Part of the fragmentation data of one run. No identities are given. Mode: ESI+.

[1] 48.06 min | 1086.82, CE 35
Product m/z: 788.698 894.759 904.477 906.818 980.767 990.416 1011.652 1013.720 1027.750 1034.516 1048.478 1051.051 1054.300 1055.363 1065.887 1066.867
intensity: 3 5 32 12 19 47 34 22 53 34 7 15 100 8 13 8

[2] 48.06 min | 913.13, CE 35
Product m/z: 288.104 397.408 561.554 584.345 685.715 689.865 697.586 735.446 764.845 782.214 784.356 793.605 819.965 825.320 854.890 858.969 868.179 878.723 885.801 894.389 895.770 901.050
intensity: 19 13 15 15 27 28 27 35 10 18 37 12 11 15 36 10 27 17 13 100 16 27

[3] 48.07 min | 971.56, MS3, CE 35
Product m/z: 553.225
intensity: 100

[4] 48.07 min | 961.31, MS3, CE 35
Product m/z: 411.366 723.325 895.054
intensity: 100 69 95

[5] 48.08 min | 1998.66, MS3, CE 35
Product m/z: 1806.153 1866.352 1882.358 1899.323 1939.881 1941.764 1948.530 1951.351 1959.968 1962.593 1963.251 1965.191 1968.213 1970.789 1971.854 1980.982 1982.928 1985.073 1986.239 1987.051 1989.848 1993.900
intensity: 3 3 4 6 7 37 11 4 4 3 5 5 4 5 3 25 3 100 6 3 7 9

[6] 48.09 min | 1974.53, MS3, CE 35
Product m/z: 1845.906 1873.841 1882.866 1891.829 1895.889 1898.076 1904.063 1926.468 1933.405 1939.673 1942.320 1948.425 1949.509 1952.384 1953.971 1954.958 1959.384 1963.377 1964.341 1968.484 1970.766 1971.492
intensity: 100 12 5 3 13 3 4 40 2 2 5 33 6 3 11 9 3 5 5 8 2 5

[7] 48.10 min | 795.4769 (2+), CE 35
Product m/z: 421.044 441.441 478.264 566.442 614.814 671.363 674.259 680.438 727.895 736.967 737.652 742.400 830.525 848.645 898.544 1094.779 1131.699 1132.718 1149.711 1151.780 1341.837 1342.841
intensity: 7 12 9 11 11 32 9 21 32 61 8 8 21 10 14 21 100 12 21 23 62 9

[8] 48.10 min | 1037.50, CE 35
Product m/z: 364.224 471.406 566.277 581.452 673.581 691.688 694.585 849.649 872.671 891.510 921.667 955.653 966.576 974.650 1008.645 1009.755 1020.346
intensity: 12 17 9 5 6 42 13 16 61 10 21 35 34 22 100 78 22

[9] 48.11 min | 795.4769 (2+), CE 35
Product m/z: 441.440 478.313 566.501 614.907 632.978 671.517 674.426 680.604 728.017 737.232 742.415 830.597 898.638 1094.668 1131.696 1132.785 1149.748 1150.942 1151.819 1152.788 1341.786 1342.779
intensity: 19 15 13 14 12 53 12 25 42 74 16 23 14 26 100 47 22 14 25 14 44 29

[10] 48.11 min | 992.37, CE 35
Product m/z: 535.511 615.808 660.515 719.247 742.381 830.221 850.392 858.220 873.805 887.795 894.015 900.304 902.186 902.871 908.361 912.211 946.136 963.086 967.144 974.744 975.716 977.225
intensity: 27 40 19 39 20 30 28 20 34 35 29 42 48 28 30 49 55 100 52 55 55 25

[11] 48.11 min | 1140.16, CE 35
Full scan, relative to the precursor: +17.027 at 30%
Product m/z: 563.644 614.300 719.798 720.440 848.949 888.372 897.480 899.515 999.297 1009.729 1027.349 1041.114 1042.038 1052.760 1095.703 1106.466 1111.850 1117.658 1120.898 1121.813 1126.119 1126.756
intensity: 9 11 10 10 29 18 14 33 47 29 15 21 100 18 24 13 43 27 52 12 20 10

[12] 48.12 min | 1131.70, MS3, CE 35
Product m/z: 830.616 848.606 870.269 915.448 983.349 984.131 1087.703 1103.731 1104.736
intensity: 4 2 1 1 1 1 3 100 1

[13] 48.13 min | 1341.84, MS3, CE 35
Product m/z: 830.790 887.677 904.872 1006.708 1018.097 1082.456 1211.394 1213.128 1297.691 1313.805
intensity: 1 3 3 2 2 2 1 4 2 100

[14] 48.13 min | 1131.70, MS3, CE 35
Product m/z: 478.308 830.568 984.650 1103.685 1104.389
intensity: 1 4 4 100 6

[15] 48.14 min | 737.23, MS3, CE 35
Product m/z: 354.366 453.362 454.048 458.401 512.325 518.339 586.886 615.382 616.107 616.765 625.453 639.074 639.868 671.623 672.614 674.015 680.930 693.234 711.345 713.924 714.554 720.003
intensity: 9 7 8 11 7 31 16 37 100 11 10 30 17 35 22 9 39 12 13 25 6 19

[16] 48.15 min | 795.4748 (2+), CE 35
Product m/z: 421.210 441.315 478.228 566.350 614.816 657.408 671.339 674.381 680.488 727.902 736.954 742.474 830.602 848.619 898.675 977.635 1094.749 1131.681 1149.639 1151.703 1264.873 1341.818
intensity: 6 11 7 9 17 7 32 12 21 23 55 10 21 6 18 8 24 100 13 32 9 59

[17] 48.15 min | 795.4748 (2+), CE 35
Product m/z: 441.230 478.233 566.496 614.812 671.504 674.331 680.570 728.044 736.954 737.589 742.377 830.556 898.607 1094.780 1095.769 1131.693 1132.688 1149.752 1151.780 1152.789 1341.839 1342.770
intensity: 18 14 21 15 67 18 22 47 46 25 14 29 15 20 15 100 45 15 26 11 54 36

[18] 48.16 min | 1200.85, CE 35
Product m/z: 500.165 575.380 628.648 667.833 674.426 695.912 714.574 784.689 935.561 967.432 990.536 1015.972 1025.201 1036.070 1038.167 1083.401 1118.768 1127.771 1136.427 1172.320 1182.641 1183.540
intensity: 7 20 4 12 17 24 22 50 32 28 8 34 100 76 59 8 29 66 36 6 52 26

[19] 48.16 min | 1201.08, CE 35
Product m/z: 456.395 459.247 525.230 611.522 714.528 741.437 780.751 793.708 794.522 799.357 828.552 917.227 922.956 973.907 1039.148 1071.400 1086.918 1120.581 1172.968 1173.773 1182.765 1183.590
intensity: 24 35 24 23 23 28 47 36 30 26 32 23 28 43 84 47 67 82 47 33 100 53

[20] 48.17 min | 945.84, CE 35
Product m/z: 489.372 517.849 528.286 539.297 616.409 733.498 761.977 833.101 856.858 867.664 871.115 880.612 887.122 887.876 889.477 892.097 893.871 917.790 919.137 927.558 928.968 932.850
intensity: 10 10 10 17 12 26 11 9 23 38 12 33 51 48 11 100 12 10 29 48 51 20

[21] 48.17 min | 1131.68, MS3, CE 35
Product m/z: 779.258 830.562 887.868 968.180 968.825 983.727 1085.725 1087.646 1103.765 1113.606
intensity: 1 5 1 2 1 1 2 5 100 1

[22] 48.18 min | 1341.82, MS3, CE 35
Product m/z: 807.971 830.572 887.871 983.719 1068.488 1227.619 1297.675 1313.910
intensity: 2 2 2 1 2 2 1 100

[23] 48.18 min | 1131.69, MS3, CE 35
Product m/z: 824.738 830.526 848.708 984.531 1103.754
intensity: 2 2 1 1 100

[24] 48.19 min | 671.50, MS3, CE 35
Product m/z: 393.306 484.365 504.039 512.306 517.716 518.444 520.967 552.471 566.509 614.939 640.334 657.390 658.001
intensity: 20 9 17 20 21 15 9 4 61 100 52 51 42

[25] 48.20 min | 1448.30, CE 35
Product m/z: 1094.816 1151.835 1152.771 1291.440 1292.215 1312.452 1329.337 1333.550 1350.690 1361.864 1365.644 1382.855 1385.831 1387.630 1392.581 1409.004 1416.910 1418.918 1419.830 1424.781 1427.010 1429.815
intensity: 32 28 30 27 19 32 18 20 23 25 22 26 57 18 35 20 56 100 26 27 62 25

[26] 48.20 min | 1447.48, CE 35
Product m/z: 925.743 989.748 1171.241 1225.704 1242.282 1243.044 1254.273 1260.330 1270.038 1288.150 1288.963 1315.963 1316.774 1342.738 1371.429 1404.452 1408.273 1409.710 1412.765 1416.061 1419.786 1422.774
intensity: 30 34 24 29 89 48 43 19 26 35 100 19 26 39 65 20 32 20 37 21 24 22

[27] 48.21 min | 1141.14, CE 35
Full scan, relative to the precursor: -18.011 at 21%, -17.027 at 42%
Product m/z: 451.503 518.423 595.523 638.427 667.114 668.473 710.821 720.018 733.881 823.407 897.192 902.347 920.240 1040.726 1080.168 1097.473 1104.725 1112.751 1122.627 1123.743 1124.890 1129.944
intensity: 27 29 34 31 57 30 28 49 46 28 53 55 35 54 69 43 44 100 41 52 44 34

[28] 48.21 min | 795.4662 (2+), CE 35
Product m/z: 393.062 441.398 478.182 566.219 614.941 632.930 657.389 671.389 674.212 680.548 727.807 737.001 742.465 777.343 830.615 864.854 898.640 1094.722 1131.701 1149.746 1151.743 1341.775
intensity: 6 14 9 10 22 7 7 32 10 17 24 59 16 9 30 8 16 20 100 20 25 56

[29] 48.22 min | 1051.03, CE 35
Product m/z: 474.297 871.840 937.521 981.237 1010.078 1012.897 1018.788 1022.633 1032.338 1033.573 1034.713
intensity: 64 83 11 16 14 100 57 15 37 90 13

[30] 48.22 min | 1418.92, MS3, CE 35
Product m/z: 418.279 1223.128
intensity: 34 100

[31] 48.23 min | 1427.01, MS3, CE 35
Product m/z: 483.327 910.958 1364.616 1401.004
intensity: 16 7 8 100

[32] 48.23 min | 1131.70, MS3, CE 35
Product m/z: 956.291 1103.758
intensity: 20 100

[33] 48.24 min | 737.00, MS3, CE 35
Product m/z: 312.386 421.250 453.148 478.192 510.698 512.504 575.143 600.705 602.518 609.284 614.985 616.284 625.317 639.288 671.353 672.563 674.497 680.404 706.652 723.251
intensity: 19 34 34 16 10 25 29 36 14 21 35 26 37 61 38 45 18 79 100 76

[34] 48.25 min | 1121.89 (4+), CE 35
Product m/z: 1008.453 1064.088 1092.300 1195.759 1247.932 1264.704 1302.052 1348.484 1695.051 1800.700 1917.719 1933.491 1939.701 1944.484 1960.871 1963.530 1972.298 1982.476 1989.634 1990.728 1994.094 1994.709
intensity: 41 35 51 56 45 26 23 58 22 21 49 30 21 100 37 44 57 89 91 44 29 42

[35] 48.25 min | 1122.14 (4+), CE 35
Product m/z: 898.745 1008.333 1064.092 1092.380 1105.675 1151.849 1195.766 1247.964 1267.018 1348.483 1418.333 1511.853 1872.645 1897.943 1911.148 1936.105 1946.112 1947.363 1950.859 1972.169 1983.006 1993.693
intensity: 7 19 14 16 8 8 20 50 7 43 21 7 15 9 12 14 100 16 24 19 52 48

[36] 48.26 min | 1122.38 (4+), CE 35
Product m/z: 742.416 898.726 1008.565 1064.269 1073.575 1092.501 1094.648 1102.276 1105.546 1151.735 1196.070 1248.147 1267.060 1348.533 1418.663 1511.770 1512.385 1610.103 1695.428 1939.133 1957.620 1968.395
intensity: 7 12 37 43 8 20 10 6 10 11 47 100 13 63 28 10 9 12 6 6 12 13

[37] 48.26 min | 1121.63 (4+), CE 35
Product m/z: 992.794 1008.448 1103.585 1804.916 1875.969 1910.324 1918.109 1918.987 1929.919 1934.842 1937.725 1973.674 1976.073 1982.414 1983.201 1984.348 1986.093 1987.301 1988.630 1997.223 1997.896 1999.504
intensity: 7 6 13 15 25 6 6 12 8 7 13 10 27 13 35 8 19 9 7 100 30 8

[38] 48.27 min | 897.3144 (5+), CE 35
Product m/z: 830.666 868.251 874.038 882.710 922.542 941.150 965.211 1008.559 1011.353 1063.962 1073.804 1092.208 1111.524 1130.559 1876.105 1907.672 1956.889 1963.598 1967.431 1974.151 1986.454 1999.413
intensity: 10 29 100 7 13 9 13 10 22 45 7 16 27 17 22 19 8 13 12 6 8 14

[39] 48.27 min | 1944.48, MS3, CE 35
Product m/z: 1805.887 1829.337 1840.146 1853.369 1889.241 1892.886 1894.221 1898.002 1903.256 1908.291 1910.089 1910.800 1911.509 1914.608 1916.898 1920.692 1924.435 1926.317 1928.488 1931.895 1933.202 1942.222
intensity: 2 3 2 5 2 3 2 11 2 51 12 2 37 31 16 5 3 2 100 4 3 6

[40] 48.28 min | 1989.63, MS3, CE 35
Product m/z: 1816.007 1861.594 1868.628 1871.704 1934.531 1937.317 1938.877 1942.544 1951.883 1953.837 1955.653 1958.510 1962.384 1966.611 1967.938 1969.910 1974.759 1975.868 1981.386 1984.600 1986.605 1988.018
intensity: 57 16 11 13 100 11 39 58 27 19 14 39 12 11 34 26 65 18 26 11 16 46

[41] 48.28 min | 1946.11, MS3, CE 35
Product m/z: 1063.805 1778.660 1785.405 1828.515 1831.025 1841.071 1858.607 1868.455 1873.649 1883.338 1904.561 1908.110 1911.471 1912.539 1919.586 1925.969 1928.560 1929.670 1935.724 1936.594 1942.871 1943.548
intensity: 4 31 5 32 13 8 19 57 6 90 10 7 4 6 5 6 32 5 13 100 5 9

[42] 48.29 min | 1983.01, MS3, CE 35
Product m/z: 1891.072 1893.703 1900.938 1911.983 1926.286 1934.072 1941.769 1942.517 1947.576 1948.984 1949.821 1955.052 1957.772 1958.614 1961.090 1964.710 1968.843 1971.296 1973.791 1976.406 1977.225 1979.851
intensity: 9 29 5 4 5 4 42 4 12 8 10 19 100 14 4 20 29 9 4 25 5 20

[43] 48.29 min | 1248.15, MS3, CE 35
Product m/z: 411.580 604.532 719.600 757.714 805.542 845.461 881.666 910.113 932.492 1027.452 1041.210 1097.722 1111.435 1112.196 1139.306 1139.946 1163.286 1177.347 1179.089 1196.427 1216.318 1218.958
intensity: 9 11 8 11 19 8 12 11 31 15 10 21 8 25 19 8 12 100 19 15 11 13

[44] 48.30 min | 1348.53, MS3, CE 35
Product m/z: 524.739 976.797 1021.764 1157.905 1170.923 1196.757 1202.916 1208.349 1212.160 1226.902 1234.255 1263.898 1277.599 1278.502 1279.605 1282.987 1294.185 1301.086 1304.861 1305.517 1315.818 1333.583
intensity: 11 7 9 6 9 8 6 6 38 10 17 8 100 17 11 7 8 14 19 13 11 21

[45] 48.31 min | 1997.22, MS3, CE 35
Product m/z: 1911.797 1921.822 1922.426 1923.772 1933.995 1935.274 1950.229 1951.649 1953.155 1954.363 1958.915 1961.313 1962.043 1965.050 1971.405 1972.184 1973.544 1978.497 1979.256 1980.928 1985.808 1994.918
intensity: 7 51 11 25 14 45 15 100 13 7 8 25 29 17 23 19 10 82 9 10 27 14

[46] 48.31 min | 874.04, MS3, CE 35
Product m/z: 412.806 461.656 616.646 668.638 672.592 744.942 777.555 781.510 792.916 796.333 797.570 801.144 826.232 830.521 831.461 834.127 843.567 864.864
intensity: 17 13 7 8 32 6 21 4 3 5 28 11 22 100 13 2 10 4

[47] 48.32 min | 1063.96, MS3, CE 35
Product m/z: 291.464 419.564 640.819 644.577 826.115 921.908 1021.387 1038.029 1039.137
intensity: 57 21 18 20 33 17 18 19 100

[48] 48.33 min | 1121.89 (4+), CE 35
Product m/z: 898.682 1008.178 1063.930 1092.190 1195.822 1247.765 1348.133 1418.208 1461.086 1907.160 1925.545 1937.519 1970.237 1971.304 1972.370 1982.131 1983.640 1986.141 1989.884 1996.093 1998.200 1999.318
intensity: 16 38 26 24 22 59 37 26 13 14 25 100 34 16 49 15 13 12 14 13 23 26

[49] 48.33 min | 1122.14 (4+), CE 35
Product m/z: 898.711 1008.611 1063.984 1073.806 1092.308 1151.688 1196.014 1248.044 1267.098 1348.437 1418.443 1512.113 1610.229 1666.890 1931.145 1935.710 1964.257 1969.317 1984.893 1986.469 1991.658 1999.661
intensity: 19 48 38 27 29 18 56 94 21 100 31 32 12 12 39 14 13 60 18 15 19 17

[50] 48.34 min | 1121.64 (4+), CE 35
Product m/z: 1797.838 1925.953 1943.476 1948.452 1954.940 1957.875 1960.250 1961.279 1967.298 1969.080 1972.125 1973.947 1975.366 1976.362 1977.390 1986.639 1988.249 1990.300 1993.352 1997.558 1998.550 1999.359
intensity: 16 34 53 50 17 18 26 18 18 16 96 86 30 17 23 100 31 32 50 40 32 28

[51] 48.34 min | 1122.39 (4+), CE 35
Product m/z: 742.525 898.667 1008.502 1064.185 1074.072 1092.399 1094.805 1105.566 1151.747 1152.852 1196.014 1248.101 1267.025 1348.523 1418.686 1460.997 1512.155 1610.106 1956.123 1960.689 1978.245 1981.777
intensity: 8 17 41 39 20 37 15 12 15 9 53 100 16 95 35 9 27 10 19 9 25 11

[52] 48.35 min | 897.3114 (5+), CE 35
Product m/z: 830.740 868.332 870.345 873.935 874.942 922.548 965.331 1008.477 1011.318 1063.931 1073.705 1092.190 1111.353 1130.480 1247.945 1878.436 1954.308 1956.146 1961.167 1967.750 1979.973 1990.817
intensity: 6 20 5 100 9 5 7 11 11 30 5 8 11 10 7 5 9 5 9 5 7 18

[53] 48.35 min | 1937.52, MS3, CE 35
Product m/z: 1848.052 1852.546 1864.463 1872.961 1883.361 1887.145 1889.515 1900.159 1903.393 1904.169 1906.172 1907.446 1911.302 1912.125 1915.239 1918.065 1919.587 1920.955 1922.111 1925.925 1929.256 1932.561
intensity: 10 13 10 9 22 10 66 9 35 100 23 12 29 17 17 14 12 12 19 18 20 10

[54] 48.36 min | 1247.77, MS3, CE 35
Product m/z: 351.304 719.796 845.201 993.813 1070.539 1144.965
intensity: 17 24 100 44 26 53

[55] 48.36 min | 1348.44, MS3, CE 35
Product m/z: 493.550 990.512 1020.693 1080.745 1097.578 1109.376 1124.593 1149.997 1157.978 1174.917 1212.350 1226.484 1232.591 1250.715 1268.010 1268.737 1271.745 1277.648 1300.155 1309.593 1310.719 1333.754
intensity: 4 4 6 4 10 6 5 5 6 5 10 7 9 6 18 5 18 100 7 10 7 18

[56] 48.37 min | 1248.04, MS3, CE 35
Product m/z: 393.254 485.508 794.687 845.223 860.744 880.802 911.647 932.594 1041.277 1083.987 1105.742 1112.047 1115.114 1140.371 1173.786 1177.303 1184.790 1188.736 1191.897 1195.728 1214.718 1226.861
intensity: 9 10 10 8 8 18 18 9 13 9 10 100 11 10 9 90 16 10 19 9 10 9

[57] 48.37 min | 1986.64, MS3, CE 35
Product m/z: 1836.322 1874.251 1883.786 1887.953 1906.093 1915.833 1933.854 1949.058 1951.227 1958.626 1961.864 1962.724 1964.143 1969.620 1970.516 1971.307 1977.175 1977.796 1978.721 1981.316 1982.184 1983.718
intensity: 43 40 100 19 28 27 77 93 16 14 15 36 15 42 27 49 88 21 85 96 92 17

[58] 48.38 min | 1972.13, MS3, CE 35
Product m/z: 1804.642 1857.856 1888.586 1897.736 1912.994 1917.095 1923.535 1932.495 1936.234 1939.664 1941.407 1942.057 1946.185 1948.666 1951.436 1952.108 1960.436 1962.280 1963.159 1965.010 1966.526 1969.258
intensity: 4 3 22 5 22 6 5 5 12 5 14 22 10 31 8 6 10 3 100 5 4 8

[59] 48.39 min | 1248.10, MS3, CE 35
Product m/z: 354.545 410.472 617.550 692.120 719.601 730.017 845.046 866.701 911.382 973.733 989.766 1041.247 1091.974 1098.315 1111.837 1112.521 1146.842 1168.559 1177.261 1179.828 1200.953 1233.221
intensity: 6 7 7 14 6 8 12 8 15 13 13 22 5 10 100 5 14 5 85 7 14 9

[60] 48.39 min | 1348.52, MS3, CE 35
Product m/z: 838.570 856.706 875.495 941.882 965.269 989.915 1084.440 1174.217 1212.370 1227.113 1228.585 1230.466 1271.772 1272.581 1277.701 1278.327 1283.472 1293.280 1296.049 1305.208 1315.018 1328.386
intensity: 8 7 6 18 7 7 5 10 61 6 8 10 21 10 100 10 24 10 5 23 11 8

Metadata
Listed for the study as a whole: food metagenome, blank sample
Acquired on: LTQ-FT (Thermo Fisher Scientific)
This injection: food: Liquid milk; organism: food metagenome
Study: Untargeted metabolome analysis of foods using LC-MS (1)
